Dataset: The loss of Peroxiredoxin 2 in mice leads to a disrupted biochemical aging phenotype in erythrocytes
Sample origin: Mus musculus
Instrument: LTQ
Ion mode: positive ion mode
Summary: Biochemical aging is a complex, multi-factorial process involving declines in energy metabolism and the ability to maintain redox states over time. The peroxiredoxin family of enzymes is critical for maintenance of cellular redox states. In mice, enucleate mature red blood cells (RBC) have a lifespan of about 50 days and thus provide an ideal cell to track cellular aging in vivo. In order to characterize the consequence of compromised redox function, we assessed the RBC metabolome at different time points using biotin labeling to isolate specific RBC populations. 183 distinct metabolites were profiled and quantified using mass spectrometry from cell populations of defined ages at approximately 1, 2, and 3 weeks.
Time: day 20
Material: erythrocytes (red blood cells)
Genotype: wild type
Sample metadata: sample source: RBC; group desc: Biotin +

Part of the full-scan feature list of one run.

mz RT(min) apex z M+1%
527.2 6.19 6.8e4 - -
756.5 6.19 5.8e4 1 53
838.9 6.19 4.8e4 1 61
283.1 6.19 4.0e4 - -
751.5 6.19 3.7e4 - -
382.1 6.19 3.5e4 - -
380.1 6.19 2.8e4 - -
459.1 6.19 2.8e4 - -
311.2 6.19 2.7e4 - -
892.4 6.19 2.6e4 - -
691.4 6.19 2.4e4 - -
481.1 6.19 2.0e4 - -
764.7 6.19 1.9e4 - -
266.3 6.19 1.8e4 - -
899.2 6.19 1.3e4 - -
226.2 6.20 3.9e4 - -
282.3 6.20 3.8e4 - -
758.7 6.20 3.6e4 - -
103.2 6.20 3.6e4 - -
301.2 6.20 3.6e4 - -
524.2 6.20 3.5e4 - -
481.8 6.20 3.5e4 - -
364.4 6.20 3.3e4 - -
842.2 6.20 3.2e4 - -
162.0 6.20 3.1e4 - -
264.2 6.20 3.1e4 - -
460.2 6.20 3.0e4 - -
870.5 6.20 2.8e4 - -
849.3 6.20 2.7e4 - -
561.3 6.20 2.5e4 - -
869.5 6.20 2.4e4 - -
664.2 6.20 2.4e4 - -
709.5 6.20 2.2e4 - -
370.2 6.20 2.0e4 - -
381.5 6.20 2.0e4 - -
493.3 6.20 1.8e4 - -
277.1 6.20 1.7e4 - -
745.8 6.20 1.5e4 - -
724.4 6.21 8.1e4 1 68
528.1 6.21 6.1e4 - -
505.3 6.21 5.3e4 - -
529.7 6.21 4.7e4 - -
322.5 6.21 4.3e4 - -
733.5 6.21 3.9e4 - -
799.5 6.21 3.8e4 - -
742.2 6.21 3.8e4 - -
740.4 6.21 3.7e4 - -
532.2 6.21 3.4e4 - -
755.5 6.21 2.9e4 - -
281.2 6.21 2.7e4 - -
253.1 6.21 2.7e4 - -
236.1 6.21 2.6e4 - -
791.5 6.21 2.6e4 - -
242.0 6.21 2.6e4 - -
429.5 6.21 2.4e4 - -
816.1 6.21 2.2e4 - -
708.2 6.21 2.1e4 - -
263.2 6.21 1.6e4 - -
248.1 6.21 1.3e4 - -
439.4 6.21 7.9e4 - -
832.1 6.21 7.9e4 - -
413.8 6.21 6.7e4 - -
818.5 6.21 4.8e4 - -
280.1 6.21 4.0e4 - -
297.1 6.21 3.7e4 - -
861.8 6.21 3.5e4 - -
872.4 6.21 3.3e4 - -
548.3 6.21 3.0e4 - -
778.5 6.21 2.5e4 - -
914.3 6.21 2.2e4 - -
772.7 6.21 2.1e4 - -
544.4 6.21 2.0e4 - -
293.1 6.21 2.0e4 - -
794.4 6.21 1.6e4 - -
876.6 6.22 7.2e4 - -
295.0 6.22 4.2e4 - -
212.2 6.22 3.9e4 - -
189.0 6.22 3.8e4 - -
672.7 6.22 3.1e4 - -
444.5 6.22 3.0e4 - -
470.2 6.22 2.8e4 - -
235.1 6.22 2.7e4 - -
760.8 6.22 2.6e4 - -
878.4 6.22 2.5e4 - -
896.4 6.22 2.3e4 - -
535.8 6.22 2.2e4 - -
554.7 6.22 1.1e4 - -
307.0 6.23 8.5e4 - -
851.4 6.23 8.2e4 - -
863.2 6.23 6.0e4 - -
482.0 6.23 5.0e4 - -
516.8 6.23 4.2e4 - -
509.2 6.23 4.2e4 - -
862.2 6.23 4.0e4 - -
747.6 6.23 3.7e4 - -
498.3 6.23 3.6e4 - -
256.2 6.23 3.1e4 - -
377.3 6.23 3.1e4 - -
781.7 6.23 2.9e4 - -
315.2 6.23 2.6e4 - -
865.9 6.23 2.2e4 - -
779.5 6.23 2.2e4 - -
274.1 6.23 2.0e4 - -
317.4 6.23 2.0e4 - -
476.3 6.23 1.8e4 - -
792.7 6.23 1.7e4 - -
445.4 6.23 7.8e4 1 48
323.7 6.23 6.0e4 - -
748.5 6.23 6.0e4 1 63
862.7 6.23 5.9e4 1 62
329.1 6.23 5.6e4 - -
523.6 6.23 4.5e4 - -
902.6 6.23 4.3e4 - -
273.1 6.23 4.2e4 - -
509.6 6.23 3.9e4 - -
388.2 6.23 3.9e4 - -
720.5 6.23 3.9e4 - -
840.4 6.23 3.7e4 - -
100.2 6.23 3.6e4 - -
259.3 6.23 3.6e4 - -
343.3 6.23 3.5e4 - -
600.2 6.23 3.4e4 - -
816.7 6.23 3.4e4 - -
389.3 6.23 3.3e4 - -
529.3 6.23 3.3e4 - -
881.4 6.23 3.3e4 1 57
714.3 6.23 3.3e4 - -
219.0 6.23 3.3e4 - -
531.2 6.23 3.3e4 - -
915.3 6.23 3.3e4 - -
843.9 6.23 3.2e4 - -
376.2 6.23 2.9e4 - -
680.4 6.23 2.9e4 - -
225.0 6.23 2.9e4 - -
375.3 6.23 2.8e4 - -
842.6 6.23 2.8e4 - -
335.2 6.23 2.7e4 - -
371.3 6.23 2.7e4 - -
252.2 6.23 2.6e4 - -
387.4 6.23 2.6e4 - -
415.9 6.23 2.5e4 - -
321.5 6.23 2.5e4 - -
542.1 6.23 2.5e4 - -
310.1 6.23 2.5e4 - -
463.0 6.23 2.4e4 - -
291.1 6.23 2.4e4 - -
890.5 6.23 2.3e4 - -
475.4 6.23 2.3e4 - -
688.2 6.23 2.2e4 - -
275.1 6.23 1.8e4 - -
884.7 6.23 1.8e4 - -
860.2 6.24 7.0e4 - -
329.7 6.24 5.9e4 - -
361.6 6.24 5.3e4 - -
278.3 6.24 5.0e4 - -
449.9 6.24 4.9e4 - -
849.8 6.24 4.8e4 - -
532.5 6.24 4.4e4 - -
432.4 6.24 4.4e4 - -
232.1 6.24 3.4e4 - -
305.3 6.24 3.3e4 - -
220.9 6.24 3.1e4 - -
308.1 6.24 3.0e4 - -
709.8 6.24 3.0e4 1 58
534.0 6.24 2.8e4 - -
867.6 6.24 2.7e4 1 84
244.1 6.24 2.4e4 - -
822.5 6.24 2.4e4 - -
718.5 6.24 2.2e4 - -
887.3 6.24 2.0e4 - -
556.4 6.24 1.8e4 - -
312.0 6.24 1.8e4 - -
646.0 6.24 1.3e4 - -
861.2 6.25 6.8e4 - -
330.2 6.25 5.4e4 - -
302.1 6.25 5.0e4 - -
212.5 6.25 5.0e4 - -
306.1 6.25 4.8e4 - -
468.1 6.25 4.4e4 - -
251.1 6.25 3.7e4 - -
766.3 6.25 3.5e4 - -
314.2 6.25 3.2e4 - -
160.3 6.25 3.2e4 - -
754.4 6.25 3.1e4 - -
877.5 6.25 3.0e4 - -
318.2 6.25 2.9e4 - -
719.7 6.25 2.8e4 - -
888.3 6.25 2.6e4 - -
345.0 6.25 2.4e4 - -
871.4 6.25 2.4e4 - -
814.5 6.25 2.2e4 - -
378.2 6.25 2.2e4 - -
497.3 6.25 2.2e4 - -
237.1 6.25 2.1e4 - -
520.8 6.25 2.0e4 - -
492.0 6.25 1.8e4 - -
844.5 6.25 1.6e4 - -
518.3 6.25 1.6e4 - -
249.7 6.25 1.5e4 - -
874.4 6.26 5.6e4 - -
